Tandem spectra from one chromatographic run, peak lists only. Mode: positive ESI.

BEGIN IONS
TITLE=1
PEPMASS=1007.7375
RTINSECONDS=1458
725.4792 1
727.4973 1
1007.7379 100
END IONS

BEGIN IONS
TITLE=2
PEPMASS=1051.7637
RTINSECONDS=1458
769.5079 2
770.5104 1
771.5219 2
772.5275 1
841.5276 1
843.5410 1
1051.7627 100
END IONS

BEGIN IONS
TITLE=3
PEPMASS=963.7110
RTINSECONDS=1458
963.7116 100
END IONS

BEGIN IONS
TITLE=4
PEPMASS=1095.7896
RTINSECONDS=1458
813.5343 3
814.5381 2
815.5497 4
816.5532 1
885.5568 1
887.5722 1
997.6815 1
1093.7710 1
1095.7900 100
END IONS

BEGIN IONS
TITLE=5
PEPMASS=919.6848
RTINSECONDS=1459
917.6566 3
919.6841 100
END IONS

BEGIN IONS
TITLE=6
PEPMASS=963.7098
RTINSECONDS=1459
963.7099 100
END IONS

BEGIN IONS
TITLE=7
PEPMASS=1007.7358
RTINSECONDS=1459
725.4813 1
727.4965 1
799.5176 1
1007.7362 100
END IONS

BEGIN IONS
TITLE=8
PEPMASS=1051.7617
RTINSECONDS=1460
489.2660 1
769.5068 2
770.5122 1
771.5211 2
772.5265 1
841.5260 1
843.5424 1
1051.7627 100
END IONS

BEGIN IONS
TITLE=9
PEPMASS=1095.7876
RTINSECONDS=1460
533.2930 1
813.5330 4
814.5363 2
815.5478 5
816.5514 2
817.5542 1
885.5542 1
887.5703 1
901.5848 1
1093.7721 1
1095.7878 100
END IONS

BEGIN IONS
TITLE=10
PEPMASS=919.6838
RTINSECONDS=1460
917.6555 1
919.6843 100
END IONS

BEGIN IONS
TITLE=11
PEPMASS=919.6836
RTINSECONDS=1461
917.6592 1
919.6832 100
END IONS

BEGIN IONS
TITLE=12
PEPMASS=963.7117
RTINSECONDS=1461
963.7086 100
END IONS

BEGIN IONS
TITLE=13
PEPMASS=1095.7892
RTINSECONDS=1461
533.2917 1
813.5322 3
814.5363 1
815.5464 4
816.5525 1
817.5532 1
885.5546 1
887.5660 1
1095.7869 100
END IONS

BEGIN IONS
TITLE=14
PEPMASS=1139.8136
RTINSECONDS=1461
857.5604 4
858.5634 2
859.5732 5
860.5771 2
861.5793 1
929.5764 1
931.5973 1
1137.8621 1
1139.8137 100
END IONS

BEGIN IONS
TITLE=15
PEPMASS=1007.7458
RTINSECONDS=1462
725.4790 1
727.4941 1
1007.7353 100
END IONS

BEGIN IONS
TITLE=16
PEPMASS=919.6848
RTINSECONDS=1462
917.6570 1
919.6842 100
END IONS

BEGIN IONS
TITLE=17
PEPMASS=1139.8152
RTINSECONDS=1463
577.3202 1
813.5372 1
857.5591 4
858.5623 2
859.5745 5
860.5771 2
861.5837 1
929.5783 1
931.5950 1
1137.8596 1
1139.8152 100
END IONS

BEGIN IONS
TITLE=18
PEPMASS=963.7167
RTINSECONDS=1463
681.4561 1
961.6906 1
963.7108 100
END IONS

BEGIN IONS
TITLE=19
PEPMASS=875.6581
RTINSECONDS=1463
809.6656 2
810.6708 1
873.6383 1
875.6583 100
END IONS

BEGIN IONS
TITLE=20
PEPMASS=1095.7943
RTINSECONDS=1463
813.5341 3
814.5388 1
815.5467 3
816.5513 1
885.5540 1
887.5668 1
899.5684 1
1095.7889 100
END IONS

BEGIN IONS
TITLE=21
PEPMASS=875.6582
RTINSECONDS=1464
809.6652 1
810.6686 1
875.6580 100
END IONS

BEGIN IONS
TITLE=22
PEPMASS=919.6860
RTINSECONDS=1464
917.6554 1
919.6841 100
END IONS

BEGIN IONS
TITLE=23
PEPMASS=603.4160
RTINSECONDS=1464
309.2784 1
603.4163 100
END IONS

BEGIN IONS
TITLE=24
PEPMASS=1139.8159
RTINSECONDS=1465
577.3188 1
815.5486 1
857.5588 4
858.5625 3
859.5748 5
860.5776 2
861.5832 1
929.5812 1
931.5927 1
932.5979 1
945.6093 1
1137.7955 1
1137.8561 1
1139.8137 100
END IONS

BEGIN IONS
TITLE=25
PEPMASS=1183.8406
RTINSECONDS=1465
901.5839 4
902.5884 2
903.5974 4
904.6040 2
973.6071 1
1181.8793 1
1183.8400 100
END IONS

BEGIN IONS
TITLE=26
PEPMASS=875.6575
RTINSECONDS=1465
809.6649 1
875.6581 100
END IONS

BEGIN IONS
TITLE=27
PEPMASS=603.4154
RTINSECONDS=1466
602.4366 13
602.9388 10
603.4158 100
END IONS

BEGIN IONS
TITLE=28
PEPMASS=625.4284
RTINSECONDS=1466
309.2781 1
590.4066 1
622.9311 1
623.4453 1
625.4293 100
END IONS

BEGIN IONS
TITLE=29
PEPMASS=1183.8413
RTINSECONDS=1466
901.5868 5
902.5901 2
903.6001 5
904.6046 2
905.6079 1
975.6182 1
1181.8768 1
1183.8403 100
END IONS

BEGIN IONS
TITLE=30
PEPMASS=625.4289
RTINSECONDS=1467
307.2643 1
309.2795 1
625.4289 100
END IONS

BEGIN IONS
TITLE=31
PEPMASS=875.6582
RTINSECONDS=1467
809.6658 1
875.6573 100
END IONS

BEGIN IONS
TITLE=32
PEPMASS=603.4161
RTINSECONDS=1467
602.4369 20
602.9386 14
603.4165 100
END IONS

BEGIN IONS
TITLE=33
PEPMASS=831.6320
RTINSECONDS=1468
226.9522 2
625.4309 1
625.9300 1
831.6317 100
END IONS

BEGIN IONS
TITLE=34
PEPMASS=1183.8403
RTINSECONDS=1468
901.5865 5
902.5905 3
903.6018 6
904.6020 2
905.6138 1
1181.8871 2
1183.8402 100
END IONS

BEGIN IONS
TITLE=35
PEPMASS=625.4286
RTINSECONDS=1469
307.2640 1
309.2801 1
625.4293 100
END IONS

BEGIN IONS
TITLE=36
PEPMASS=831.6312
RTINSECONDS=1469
226.9524 1
625.4272 1
829.6174 1
831.6318 100
END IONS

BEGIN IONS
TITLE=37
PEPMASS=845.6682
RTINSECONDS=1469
283.2631 2
845.6679 100
END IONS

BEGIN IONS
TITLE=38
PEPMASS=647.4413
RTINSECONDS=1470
307.2638 1
309.2794 2
581.3987 1
612.4196 2
612.9223 1
613.4230 1
645.4546 1
647.4417 100
END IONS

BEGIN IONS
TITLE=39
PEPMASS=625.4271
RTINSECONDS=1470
307.2641 1
309.2785 1
625.4286 100
END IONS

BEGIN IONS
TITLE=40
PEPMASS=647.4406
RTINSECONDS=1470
307.2629 1
309.2793 2
612.4209 1
647.4420 100
END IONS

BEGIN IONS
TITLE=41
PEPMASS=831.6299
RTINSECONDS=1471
226.9514 1
625.4294 1
831.6316 100
END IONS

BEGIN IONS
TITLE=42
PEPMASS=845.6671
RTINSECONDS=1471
845.6677 100
END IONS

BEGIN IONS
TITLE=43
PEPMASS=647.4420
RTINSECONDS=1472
307.2636 2
308.2675 1
309.2798 2
310.2824 1
612.4211 1
647.4417 100
END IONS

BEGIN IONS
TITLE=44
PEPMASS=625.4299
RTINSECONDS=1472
307.2623 1
309.2789 1
625.4289 100
END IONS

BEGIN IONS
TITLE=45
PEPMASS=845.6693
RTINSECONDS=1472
845.6682 100
END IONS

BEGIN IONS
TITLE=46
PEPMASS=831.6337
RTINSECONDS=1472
226.9516 1
829.5601 1
831.6321 100
END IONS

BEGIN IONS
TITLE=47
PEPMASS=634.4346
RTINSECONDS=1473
283.2628 1
307.2633 2
309.2794 3
602.4402 1
603.4160 2
603.9186 1
631.9579 2
632.4488 5
634.4340 100
END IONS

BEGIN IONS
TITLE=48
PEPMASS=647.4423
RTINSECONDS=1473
307.2643 2
308.2680 1
309.2797 3
310.2839 1
647.4428 100
END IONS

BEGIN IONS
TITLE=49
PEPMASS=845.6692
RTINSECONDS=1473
845.6709 100
END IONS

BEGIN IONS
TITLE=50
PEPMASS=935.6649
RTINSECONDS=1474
595.3292 1
933.7216 4
935.6658 100
END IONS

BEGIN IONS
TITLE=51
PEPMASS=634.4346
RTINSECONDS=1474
283.2641 1
307.2638 2
309.2800 3
603.4162 1
631.9589 2
632.4498 4
634.4345 100
END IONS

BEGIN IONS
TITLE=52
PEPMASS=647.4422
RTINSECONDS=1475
307.2651 2
308.2675 1
309.2804 3
310.2843 1
647.4429 100
END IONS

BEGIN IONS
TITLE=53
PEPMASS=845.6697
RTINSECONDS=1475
845.6699 100
END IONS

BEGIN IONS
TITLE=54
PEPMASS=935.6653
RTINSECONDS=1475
311.2952 1
595.3308 1
933.7213 2
935.6657 100
END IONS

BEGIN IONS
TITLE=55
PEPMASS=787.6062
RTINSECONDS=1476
785.5521 2
787.6066 100
END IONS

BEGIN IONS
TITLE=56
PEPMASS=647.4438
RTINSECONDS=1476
307.2643 2
308.2675 1
309.2801 3
310.2830 1
647.4427 100
END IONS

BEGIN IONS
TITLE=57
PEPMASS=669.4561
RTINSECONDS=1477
95.0856 1
307.2638 2
308.2677 1
309.2791 3
310.2837 1
634.4362 1
634.9363 1
635.4363 1
667.5466 1
669.4561 100
END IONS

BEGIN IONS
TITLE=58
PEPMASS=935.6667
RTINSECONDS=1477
595.3330 1
933.7248 2
935.6655 100
END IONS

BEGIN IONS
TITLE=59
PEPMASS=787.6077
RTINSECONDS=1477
669.4559 1
785.5458 2
786.0550 2
787.6063 100
END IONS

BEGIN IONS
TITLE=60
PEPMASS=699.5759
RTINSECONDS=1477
634.4344 2
647.4411 4
647.9443 3
648.4465 1
665.4507 1
665.9550 1
669.4547 13
669.9568 3
697.4961 13
697.9996 12
699.5745 100
END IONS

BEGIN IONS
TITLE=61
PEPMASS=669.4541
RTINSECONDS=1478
81.0699 1
307.2639 3
308.2657 1
309.2795 4
310.2826 1
634.4336 1
667.5470 1
669.4548 100
END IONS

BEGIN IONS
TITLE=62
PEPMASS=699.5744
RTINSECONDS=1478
634.4334 1
634.9360 1
647.4414 3
647.9446 1
648.4430 1
665.4493 1
665.9557 1
668.9775 1
669.4549 14
669.9571 4
697.4976 11
697.9980 10
699.5745 100
END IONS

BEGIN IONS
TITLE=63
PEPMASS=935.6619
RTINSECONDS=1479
311.2955 1
595.3295 2
933.7187 2
935.6638 100
END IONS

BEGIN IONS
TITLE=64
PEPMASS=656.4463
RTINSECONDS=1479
81.0694 1
281.2473 1
283.2624 2
307.2622 1
309.2785 2
589.4799 1
624.4528 1
625.4281 3
625.9302 2
653.9703 5
654.4675 4
656.4467 100
END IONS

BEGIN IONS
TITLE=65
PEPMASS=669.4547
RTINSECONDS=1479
95.0858 1
307.2635 3
308.2666 1
309.2794 4
310.2829 1
667.5460 1
669.4542 100
END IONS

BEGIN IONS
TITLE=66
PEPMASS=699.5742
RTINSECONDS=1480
647.4420 2
647.9442 1
665.4517 2
665.9550 2
666.4518 1
668.4760 1
669.4556 20
669.9551 4
697.4965 10
697.9979 9
699.5740 100
END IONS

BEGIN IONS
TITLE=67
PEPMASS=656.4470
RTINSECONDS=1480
281.2470 1
283.2626 3
307.2642 2
308.2674 1
309.2790 2
310.2837 1
589.4789 1
624.4481 1
625.4292 1
625.9316 1
653.9695 5
654.4692 4
656.4461 100
END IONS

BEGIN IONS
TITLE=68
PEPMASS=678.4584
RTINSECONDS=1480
281.2476 3
309.2794 3
646.4623 2
647.4418 18
647.9442 10
648.4478 3
675.9857 12
676.4845 8
678.4603 100
END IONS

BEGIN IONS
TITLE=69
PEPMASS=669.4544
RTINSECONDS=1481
81.0696 1
307.2636 4
308.2671 1
309.2789 5
310.2828 1
667.5483 1
669.4545 100
END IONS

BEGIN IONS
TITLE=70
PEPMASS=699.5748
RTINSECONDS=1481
370.2336 1
647.4420 1
665.4503 3
665.9550 2
668.4748 1
668.9745 1
669.4541 21
669.9559 4
697.4963 12
697.9976 12
699.5737 100
END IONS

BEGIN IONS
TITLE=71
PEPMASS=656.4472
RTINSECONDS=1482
283.2636 3
284.2686 1
307.2620 3
308.2659 1
309.2796 2
589.4802 1
625.4285 1
653.9706 5
654.4705 5
656.4459 100
END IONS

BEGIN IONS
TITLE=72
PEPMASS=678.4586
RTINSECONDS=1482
281.2463 4
309.2787 3
647.4417 10
647.9422 4
675.9838 13
676.4843 8
678.4590 100
END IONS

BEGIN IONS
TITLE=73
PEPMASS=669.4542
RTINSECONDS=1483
307.2638 4
308.2673 1
309.2791 5
310.2834 1
667.5473 1
669.4543 100
END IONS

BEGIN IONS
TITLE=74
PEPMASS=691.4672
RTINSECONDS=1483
307.2642 3
308.2667 1
309.2794 3
310.2832 1
656.4460 3
656.9475 3
657.4468 1
689.4845 1
691.4681 100
END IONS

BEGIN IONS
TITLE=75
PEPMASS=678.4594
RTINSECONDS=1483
281.2473 3
283.2644 1
309.2786 3
310.2819 1
646.4620 1
647.4398 5
647.9426 3
675.9852 12
676.4874 8
678.4597 100
END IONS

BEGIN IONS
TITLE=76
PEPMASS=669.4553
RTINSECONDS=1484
81.0696 1
307.2635 3
308.2674 1
309.2788 4
310.2825 1
667.5450 1
669.4543 100
END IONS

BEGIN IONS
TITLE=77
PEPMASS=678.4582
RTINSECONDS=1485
95.0859 1
281.2478 2
283.2634 2
307.2635 1
309.2794 2
310.2818 1
647.4410 3
647.9466 2
675.9854 10
676.4851 6
678.4599 100
END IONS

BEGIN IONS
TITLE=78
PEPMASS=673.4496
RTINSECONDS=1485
281.2479 7
283.2631 5
309.2790 7
544.3387 4
594.3842 24
594.8871 16
595.3862 4
602.3818 20
602.8840 13
603.3853 5
670.4590 6
670.9594 100
671.4607 34
673.4468 4
END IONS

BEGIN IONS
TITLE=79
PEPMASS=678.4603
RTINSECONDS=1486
95.0851 1
281.2476 1
283.2637 2
284.2681 1
307.2639 2
309.2797 3
647.4438 2
647.9416 1
675.9847 9
676.4850 6
678.4594 100
END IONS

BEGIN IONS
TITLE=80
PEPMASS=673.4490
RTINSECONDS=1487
271.1520 5
281.2482 8
283.2635 16
307.2639 8
309.2791 11
594.3862 33
594.8858 19
595.3877 9
602.3815 27
602.8840 18
603.3856 5
670.4582 8
670.9595 100
671.4609 37
END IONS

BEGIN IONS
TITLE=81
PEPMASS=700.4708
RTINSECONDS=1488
281.2461 2
309.2808 3
669.4554 8
669.9577 6
697.9986 30
698.4990 19
700.4730 100
END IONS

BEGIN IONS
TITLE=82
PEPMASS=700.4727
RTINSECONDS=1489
281.2471 2
309.2784 4
669.4532 5
669.9578 2
697.4970 2
697.9984 26
698.4988 15
700.4718 100
END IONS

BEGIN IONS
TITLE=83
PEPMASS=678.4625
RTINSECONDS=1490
283.2641 3
284.2677 2
307.2625 3
309.2791 2
675.9855 10
676.4832 8
678.4600 100
END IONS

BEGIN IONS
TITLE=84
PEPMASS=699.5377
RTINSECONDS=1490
281.2466 5
309.2792 8
669.4552 6
697.4966 68
697.9977 68
699.5383 100
END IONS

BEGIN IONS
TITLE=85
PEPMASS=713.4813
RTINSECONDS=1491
307.2640 3
309.2790 3
678.4594 4
678.9628 3
711.5092 2
713.4807 100
END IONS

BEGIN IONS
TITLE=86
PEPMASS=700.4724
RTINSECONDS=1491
281.2463 3
309.2782 3
669.4567 4
669.9570 2
697.4951 1
697.9976 20
698.4988 15
700.4725 100
END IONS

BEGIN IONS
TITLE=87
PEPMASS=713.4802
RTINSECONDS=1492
307.2630 2
309.2794 4
310.2821 1
678.4590 1
678.9635 1
711.5089 1
713.4808 100
END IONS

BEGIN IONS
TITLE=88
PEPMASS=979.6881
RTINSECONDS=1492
639.3565 2
979.6896 100
END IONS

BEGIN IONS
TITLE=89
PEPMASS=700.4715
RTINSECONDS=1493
281.2488 3
309.2788 4
310.2839 2
669.4547 4
697.9984 19
698.4977 13
700.4728 100
END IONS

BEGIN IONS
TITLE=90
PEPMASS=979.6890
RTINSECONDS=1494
639.3545 2
977.7318 1
979.6893 100
END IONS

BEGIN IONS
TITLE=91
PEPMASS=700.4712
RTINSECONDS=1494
281.2479 2
283.2622 1
307.2648 2
309.2799 2
669.4579 1
697.4955 2
697.9980 18
698.4993 11
700.4725 100
END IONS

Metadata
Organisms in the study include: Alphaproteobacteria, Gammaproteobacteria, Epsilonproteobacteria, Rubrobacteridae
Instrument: maXis
Study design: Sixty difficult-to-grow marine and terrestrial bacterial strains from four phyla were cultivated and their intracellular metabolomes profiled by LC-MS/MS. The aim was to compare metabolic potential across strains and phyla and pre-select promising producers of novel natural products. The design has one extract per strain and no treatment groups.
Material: bacterial cells
Extract: acetone extract of biomass
Method: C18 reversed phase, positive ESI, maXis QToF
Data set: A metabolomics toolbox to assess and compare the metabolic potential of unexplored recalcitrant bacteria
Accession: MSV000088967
